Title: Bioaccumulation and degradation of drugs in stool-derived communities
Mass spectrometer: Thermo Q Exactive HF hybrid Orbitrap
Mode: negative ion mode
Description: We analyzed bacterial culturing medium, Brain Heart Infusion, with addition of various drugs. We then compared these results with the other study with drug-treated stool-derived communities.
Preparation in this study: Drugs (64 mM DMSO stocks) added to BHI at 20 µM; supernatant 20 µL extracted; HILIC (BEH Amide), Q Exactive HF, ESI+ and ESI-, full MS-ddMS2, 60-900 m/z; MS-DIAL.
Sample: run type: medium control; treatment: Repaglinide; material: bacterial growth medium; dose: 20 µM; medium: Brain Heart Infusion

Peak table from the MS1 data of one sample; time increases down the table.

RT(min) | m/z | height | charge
2.45 | 284.045 | 1.6e5 | -
2.45 | 294.083 | 1.6e5 | -
2.45 | 469.230 | 1.4e5 | -
2.45 | 419.207 | 1.4e5 | -
2.45 | 133.013 | 1.4e5 | -
2.45 | 338.111 | 1.3e5 | -
2.45 | 415.173 | 1.3e6 | 1
2.45 | 231.098 | 9.2e5 | -
2.45 | 232.931 | 6.9e5 | 1
2.45 | 445.183 | 6.3e5 | 1
2.45 | 302.136 | 5.3e5 | -
2.45 | 78.985 | 5.0e5 | -
2.45 | 257.114 | 3.9e5 | -
2.45 | 367.105 | 3.2e5 | -
2.45 | 274.093 | 2.9e5 | -
2.45 | 243.062 | 2.5e5 | -
2.45 | 429.199 | 2.4e5 | -
2.45 | 617.277 | 2.3e5 | 1
2.45 | 158.045 | 2.1e5 | -
2.45 | 345.131 | 2.1e5 | -
2.45 | 219.077 | 2.0e5 | -
2.45 | 793.411 | 1.8e5 | -
2.45 | 249.019 | 1.7e5 | -
2.45 | 157.025 | 1.5e5 | -
2.46 | 68.995 | 1.3e6 | -
2.46 | 756.395 | 9.5e5 | 1
2.46 | 187.072 | 9.1e5 | -
2.46 | 201.957 | 8.7e5 | -
2.46 | 366.180 | 6.8e5 | -
2.46 | 134.894 | 3.8e5 | -
2.46 | 364.011 | 3.3e5 | -
2.46 | 303.989 | 2.5e5 | -
2.46 | 368.177 | 2.3e5 | -
2.46 | 409.246 | 2.3e5 | -
2.46 | 267.010 | 1.9e5 | -
2.46 | 217.082 | 1.7e5 | -
2.46 | 213.957 | 1.7e5 | -
2.46 | 144.991 | 1.6e5 | -
2.46 | 375.178 | 1.4e5 | -
2.47 | 142.050 | 1.2e6 | -
2.47 | 242.052 | 8.7e5 | -
2.47 | 279.135 | 6.8e5 | -
2.47 | 322.114 | 6.6e5 | -
2.47 | 510.267 | 5.2e5 | 1
2.47 | 376.188 | 4.2e5 | -
2.47 | 272.162 | 4.2e5 | -
2.47 | 218.033 | 3.8e5 | -
2.47 | 363.178 | 3.4e5 | -
2.47 | 459.199 | 2.4e5 | -
2.47 | 218.067 | 2.0e5 | -
2.47 | 323.102 | 1.9e5 | -
2.47 | 316.115 | 1.9e5 | -
2.47 | 175.024 | 1.8e5 | -
2.47 | 277.033 | 1.6e5 | -
2.47 | 246.062 | 1.5e5 | -
2.47 | 136.891 | 1.5e5 | -
2.47 | 273.979 | 1.4e5 | -
2.47 | 444.197 | 1.4e5 | -
2.47 | 335.979 | 1.4e5 | -
2.47 | 117.928 | 8.1e5 | -
2.47 | 177.040 | 4.4e5 | -
2.47 | 245.096 | 4.0e5 | 1
2.47 | 114.933 | 3.4e5 | -
2.47 | 147.029 | 2.9e5 | -
2.47 | 194.905 | 2.7e5 | -
2.47 | 144.077 | 2.7e5 | -
2.47 | 171.910 | 2.2e5 | -
2.47 | 470.262 | 2.1e5 | -
2.47 | 501.200 | 2.0e5 | -
2.47 | 118.926 | 1.9e5 | -
2.47 | 278.981 | 1.8e5 | -
2.47 | 314.136 | 1.7e5 | -
2.47 | 296.992 | 1.6e5 | -
2.48 | 221.093 | 1.4e6 | 1
2.48 | 365.120 | 8.5e5 | -
2.48 | 409.146 | 6.8e5 | -
2.48 | 305.081 | 6.1e5 | -
2.48 | 401.157 | 4.8e5 | -
2.48 | 134.046 | 3.4e5 | -
2.48 | 284.162 | 2.9e5 | -
2.48 | 118.923 | 2.9e5 | -
2.48 | 260.104 | 2.3e5 | -
2.48 | 88.039 | 2.2e5 | -
2.48 | 657.326 | 2.0e5 | 1
2.48 | 444.246 | 1.9e5 | -
2.48 | 170.045 | 1.8e5 | -
2.48 | 235.926 | 1.8e5 | -
2.48 | 224.067 | 1.6e5 | -
2.48 | 131.045 | 1.5e5 | -
2.49 | 180.059 | 1.3e6 | 1
2.49 | 393.188 | 9.3e5 | -
2.49 | 99.925 | 7.3e5 | -
2.49 | 297.071 | 4.0e5 | -
2.49 | 187.022 | 4.0e5 | -
2.49 | 396.033 | 3.7e5 | -
2.49 | 252.099 | 3.5e5 | -
2.49 | 179.011 | 3.3e5 | -
2.49 | 174.926 | 2.8e5 | -
2.49 | 333.130 | 2.6e5 | -
2.49 | 90.027 | 2.2e5 | -
2.49 | 124.040 | 1.6e5 | -
2.49 | 379.136 | 1.5e5 | -
2.49 | 365.058 | 1.5e5 | -
2.49 | 179.046 | 1.4e5 | -
2.49 | 129.936 | 9.0e5 | -
2.49 | 101.933 | 8.1e5 | -
2.49 | 131.034 | 5.6e5 | -
2.49 | 98.938 | 4.1e5 | -
2.49 | 261.979 | 3.0e5 | -
2.49 | 142.928 | 2.7e5 | -
2.49 | 117.918 | 2.6e5 | -
2.49 | 102.931 | 2.4e5 | -
2.49 | 179.098 | 2.3e5 | -
2.49 | 146.921 | 1.5e5 | -
2.50 | 132.923 | 1.2e6 | -
2.50 | 116.920 | 9.3e5 | -
2.50 | 145.923 | 5.6e5 | -
2.50 | 113.925 | 4.4e5 | -
2.50 | 589.902 | 2.8e5 | -
2.51 | 724.874 | 1.4e6 | 1
2.51 | 116.071 | 1.0e6 | -
2.51 | 269.112 | 6.1e5 | 1
2.51 | 758.867 | 5.1e5 | -
2.51 | 860.849 | 4.6e5 | -
2.51 | 102.956 | 2.9e5 | -
2.51 | 289.081 | 2.4e5 | -
2.51 | 622.892 | 2.3e5 | -
2.51 | 133.923 | 1.7e5 | -
2.51 | 520.004 | 1.5e5 | -
2.52 | 248.054 | 1.3e6 | 1
2.52 | 267.060 | 8.1e5 | 1
2.52 | 316.041 | 7.4e5 | 1
2.52 | 384.029 | 3.4e5 | -
2.52 | 335.048 | 3.2e5 | -
2.52 | 337.100 | 2.6e5 | -
2.52 | 523.253 | 2.5e5 | -
2.52 | 452.016 | 2.4e5 | -
2.52 | 403.035 | 1.6e5 | -
2.52 | 725.375 | 1.5e5 | 2
2.52 | 827.357 | 1.3e5 | -
2.52 | 792.861 | 8.3e5 | 1
2.52 | 690.880 | 4.7e5 | -
2.52 | 759.369 | 1.8e5 | -
2.52 | 894.843 | 1.8e5 | -
2.52 | 212.115 | 1.4e5 | -
2.53 | 826.855 | 3.7e5 | -
2.53 | 184.059 | 3.6e5 | -
2.53 | 84.990 | 2.0e5 | -
2.53 | 215.997 | 1.8e5 | -
2.54 | 323.084 | 6.2e5 | -
2.54 | 391.071 | 2.4e5 | -
2.54 | 495.190 | 1.9e5 | -
2.54 | 228.049 | 1.9e5 | -
2.54 | 112.648 | 1.8e5 | -
2.54 | 299.123 | 4.9e5 | -
2.54 | 739.923 | 2.9e5 | -
2.54 | 353.094 | 1.7e5 | -
2.54 | 807.911 | 1.4e5 | -
2.54 | 489.236 | 1.3e5 | -
2.55 | 113.008 | 1.1e6 | -
2.55 | 535.960 | 5.9e5 | -
2.55 | 603.948 | 4.4e5 | -
2.55 | 671.936 | 3.8e5 | -
2.55 | 370.162 | 3.3e5 | -
2.55 | 543.169 | 1.4e5 | -
2.56 | 399.985 | 1.0e6 | -
2.56 | 467.973 | 7.2e5 | -
2.56 | 87.008 | 6.3e5 | -
2.56 | 473.208 | 5.6e5 | 1
2.56 | 475.181 | 3.9e5 | -
2.56 | 223.083 | 3.8e5 | -
2.56 | 316.188 | 3.5e5 | -
2.56 | 272.162 | 3.2e5 | -
2.56 | 201.981 | 2.6e5 | -
2.56 | 156.077 | 1.9e5 | -
2.56 | 312.119 | 1.5e5 | -
2.57 | 227.077 | 1.2e6 | -
2.57 | 219.081 | 1.2e6 | -
2.57 | 602.284 | 5.9e5 | 1
2.57 | 285.107 | 4.2e5 | -
2.57 | 358.199 | 3.3e5 | -
2.57 | 129.935 | 3.1e5 | -
2.57 | 338.134 | 2.8e5 | -
2.57 | 173.007 | 2.8e5 | -
2.57 | 305.018 | 2.7e5 | -
2.57 | 618.997 | 1.9e5 | -
2.57 | 512.273 | 1.9e5 | -
2.57 | 521.187 | 1.6e5 | -
2.57 | 270.146 | 1.5e5 | -
2.57 | 131.034 | 1.2e6 | -
2.57 | 506.237 | 1.1e6 | 1
2.57 | 356.146 | 6.4e5 | -
2.57 | 499.205 | 6.1e5 | -
2.57 | 85.029 | 4.2e5 | -
2.57 | 569.257 | 3.4e5 | -
2.57 | 114.055 | 3.0e5 | -
2.57 | 369.214 | 3.0e5 | -
2.57 | 483.023 | 2.8e5 | -
2.57 | 262.093 | 2.3e5 | -
2.57 | 171.040 | 2.2e5 | -
2.57 | 357.214 | 2.0e5 | -
2.58 | 160.061 | 1.2e6 | -
2.58 | 124.007 | 1.0e6 | -
2.58 | 347.047 | 1.0e6 | -
2.58 | 411.199 | 9.1e5 | -
2.58 | 381.188 | 8.5e5 | -
2.58 | 284.162 | 8.0e5 | -
2.58 | 129.032 | 7.6e5 | -
2.58 | 170.045 | 6.8e5 | -
2.58 | 415.035 | 6.1e5 | -
2.58 | 201.051 | 3.9e5 | -
2.58 | 326.109 | 3.7e5 | -
2.58 | 399.144 | 3.4e5 | -
2.58 | 256.044 | 3.1e5 | -
2.58 | 340.125 | 3.1e5 | -
2.58 | 146.081 | 3.0e5 | -
2.58 | 343.125 | 3.0e5 | -
2.58 | 349.125 | 3.0e5 | -
2.58 | 125.024 | 3.0e5 | -
2.58 | 95.013 | 2.9e5 | -
2.58 | 443.179 | 2.7e5 | -
2.58 | 200.056 | 2.0e5 | -
2.58 | 295.065 | 1.6e5 | -
2.59 | 338.110 | 1.0e6 | -
2.59 | 77.024 | 1.0e6 | -
2.59 | 77.026 | 9.5e5 | -
2.59 | 346.162 | 8.0e5 | -
2.59 | 371.266 | 6.5e5 | -
2.59 | 329.109 | 5.7e5 | -
2.59 | 132.029 | 5.5e5 | -
2.59 | 173.056 | 5.1e5 | -
2.59 | 242.078 | 4.2e5 | -
2.59 | 314.172 | 3.1e5 | -
2.59 | 368.120 | 3.1e5 | -
2.59 | 326.124 | 2.9e5 | -
2.59 | 368.144 | 2.6e5 | -
2.59 | 167.020 | 2.3e5 | -
2.59 | 217.058 | 2.2e5 | -
2.59 | 278.115 | 2.1e5 | -
2.59 | 218.117 | 2.1e5 | -
2.59 | 322.141 | 1.9e5 | -
2.59 | 400.220 | 1.8e5 | -
2.59 | 144.991 | 1.5e5 | -
2.59 | 440.252 | 1.5e6 | 1
2.59 | 682.379 | 1.5e6 | 1
2.59 | 279.099 | 1.3e6 | -
2.59 | 87.008 | 1.2e6 | -
2.59 | 332.183 | 1.1e6 | 1
2.59 | 354.131 | 9.8e5 | -
2.59 | 188.056 | 9.2e5 | -
2.59 | 216.051 | 7.6e5 | -
2.59 | 144.029 | 7.1e5 | -
2.59 | 61.987 | 6.6e5 | -
2.59 | 278.981 | 6.5e5 | -
2.59 | 193.071 | 5.9e5 | -
2.59 | 242.052 | 5.0e5 | -
2.59 | 438.209 | 5.0e5 | -
2.59 | 431.167 | 4.7e5 | -
2.59 | 264.110 | 4.5e5 | -
2.59 | 247.093 | 4.4e5 | -
2.59 | 324.094 | 4.3e5 | -
2.59 | 176.056 | 4.1e5 | -
2.59 | 470.190 | 4.0e5 | -
2.59 | 352.151 | 4.0e5 | -
2.59 | 126.019 | 3.7e5 | -
2.59 | 202.108 | 3.5e5 | -
2.59 | 424.194 | 3.4e5 | -
2.59 | 393.188 | 3.1e5 | -
2.59 | 202.035 | 3.1e5 | -
2.59 | 129.018 | 3.1e5 | -
2.59 | 218.067 | 3.0e5 | -
2.59 | 327.131 | 2.7e5 | -
2.59 | 416.131 | 2.2e5 | -
2.59 | 207.051 | 2.2e5 | -
2.59 | 114.933 | 1.9e5 | -
2.59 | 421.184 | 1.9e5 | -
2.59 | 72.992 | 1.9e5 | -
2.59 | 99.008 | 1.7e5 | -
2.59 | 287.088 | 1.5e5 | -
2.60 | 187.941 | 1.5e6 | -
2.60 | 275.089 | 1.5e6 | -
2.60 | 182.996 | 1.4e6 | -
2.60 | 666.348 | 1.0e6 | 1
2.60 | 583.310 | 9.8e5 | 1
2.60 | 115.003 | 9.3e5 | -
2.60 | 218.013 | 7.6e5 | -
2.60 | 228.062 | 6.9e5 | -
2.60 | 704.310 | 5.9e5 | -
2.60 | 774.333 | 5.4e5 | 1
2.60 | 204.051 | 5.0e5 | -
2.60 | 152.986 | 4.9e5 | -
2.60 | 317.099 | 4.8e5 | -
2.60 | 343.199 | 4.5e5 | -
2.60 | 239.067 | 4.5e5 | -
2.60 | 445.231 | 4.1e5 | -
2.60 | 229.937 | 4.0e5 | -
2.60 | 335.146 | 3.9e5 | -
2.60 | 246.062 | 3.6e5 | -
2.60 | 117.928 | 3.3e5 | -
2.60 | 328.152 | 3.2e5 | -
2.60 | 260.078 | 2.9e5 | -
2.60 | 439.220 | 2.7e5 | -
2.60 | 364.151 | 2.7e5 | -
2.60 | 540.232 | 2.6e5 | -
2.60 | 415.220 | 2.4e5 | -
2.60 | 64.269 | 2.3e5 | -
2.60 | 142.050 | 2.1e5 | -
2.60 | 363.178 | 2.0e5 | -
2.60 | 273.018 | 1.8e5 | -
2.60 | 413.204 | 1.7e5 | -
2.60 | 300.156 | 1.5e5 | -
2.60 | 321.076 | 1.4e5 | -
2.60 | 241.119 | 1.4e5 | -
2.60 | 523.216 | 1.3e5 | -
2.61 | 302.172 | 1.3e6 | 1
2.61 | 640.332 | 1.0e6 | 1
2.61 | 292.131 | 6.3e5 | -
2.61 | 435.200 | 5.7e5 | -
2.61 | 132.066 | 3.2e5 | -
2.61 | 220.083 | 1.8e5 | -
2.61 | 124.040 | 1.5e5 | -
2.61 | 480.220 | 1.5e5 | -
2.61 | 576.235 | 6.6e5 | 1
2.61 | 286.104 | 6.2e5 | -
2.61 | 159.040 | 5.3e5 | -
2.61 | 473.153 | 4.0e5 | -
2.61 | 233.078 | 3.6e5 | -
2.61 | 333.973 | 3.4e5 | -
2.61 | 244.059 | 2.5e5 | -
2.61 | 399.272 | 2.1e5 | -
2.61 | 216.064 | 1.7e5 | -
2.61 | 137.033 | 1.3e5 | -
2.62 | 261.073 | 9.0e5 | -
2.62 | 459.137 | 8.0e5 | -
2.62 | 129.102 | 4.2e5 | -
2.62 | 153.066 | 3.8e5 | -
2.62 | 60.766 | 3.6e5 | -
2.62 | 407.167 | 3.5e5 | -
2.62 | 104.034 | 3.4e5 | -
2.62 | 283.055 | 3.2e5 | -
2.62 | 60.765 | 3.2e5 | -
2.62 | 171.077 | 2.7e5 | -
2.62 | 311.050 | 2.4e5 | -
2.62 | 503.200 | 2.1e5 | -
2.62 | 127.051 | 1.7e5 | -
2.62 | 469.206 | 1.6e5 | -
2.62 | 385.257 | 1.5e5 | -
2.63 | 185.056 | 9.2e5 | -
2.63 | 351.105 | 9.1e5 | -
2.63 | 433.194 | 8.5e5 | -
2.63 | 314.993 | 5.5e5 | -
2.63 | 329.060 | 5.4e5 | -
2.63 | 64.783 | 4.0e5 | -
2.63 | 64.782 | 3.7e5 | -
2.63 | 461.189 | 3.6e5 | -
2.63 | 141.066 | 2.8e5 | -
2.63 | 376.136 | 2.7e5 | -
2.63 | 373.123 | 2.7e5 | -
2.63 | 245.043 | 2.6e5 | -
2.63 | 406.183 | 2.6e5 | -
2.63 | 185.006 | 2.3e5 | -
2.63 | 395.167 | 2.3e5 | -
2.63 | 534.242 | 2.0e5 | -
2.63 | 327.167 | 1.7e5 | -
2.63 | 391.220 | 1.5e5 | -
2.63 | 519.267 | 1.5e5 | -
2.63 | 358.125 | 6.4e5 | -
2.63 | 275.071 | 6.2e5 | -
2.63 | 854.428 | 4.7e5 | 1
2.63 | 277.123 | 3.0e5 | -
2.63 | 546.242 | 1.6e5 | -
2.63 | 402.150 | 1.3e5 | -
2.64 | 435.246 | 8.6e5 | -
2.64 | 331.113 | 6.4e5 | -
2.64 | 474.221 | 3.8e5 | -
2.64 | 576.271 | 2.9e5 | -
2.64 | 548.295 | 1.8e5 | -
2.65 | 395.131 | 1.0e6 | -
2.65 | 353.048 | 6.0e5 | -
2.65 | 242.126 | 4.3e5 | -
2.65 | 439.193 | 3.9e5 | -
2.65 | 476.273 | 3.5e5 | -
2.65 | 187.072 | 2.9e5 | -
2.65 | 276.073 | 2.7e5 | -
2.65 | 372.139 | 2.5e5 | -
2.65 | 364.199 | 2.3e5 | -
2.65 | 473.225 | 2.1e5 | -
2.65 | 505.198 | 2.0e5 | -
2.65 | 301.131 | 1.6e5 | -
2.66 | 436.158 | 1.5e6 | -
2.66 | 209.066 | 1.4e6 | -
2.66 | 281.114 | 1.3e6 | 1
2.66 | 387.061 | 1.1e6 | -
2.66 | 355.199 | 7.0e5 | -
2.66 | 349.162 | 5.0e5 | -
2.66 | 219.051 | 5.0e5 | -
2.66 | 202.072 | 4.7e5 | -
2.66 | 510.231 | 4.6e5 | -
2.66 | 245.078 | 4.4e5 | -
2.66 | 421.231 | 4.0e5 | -
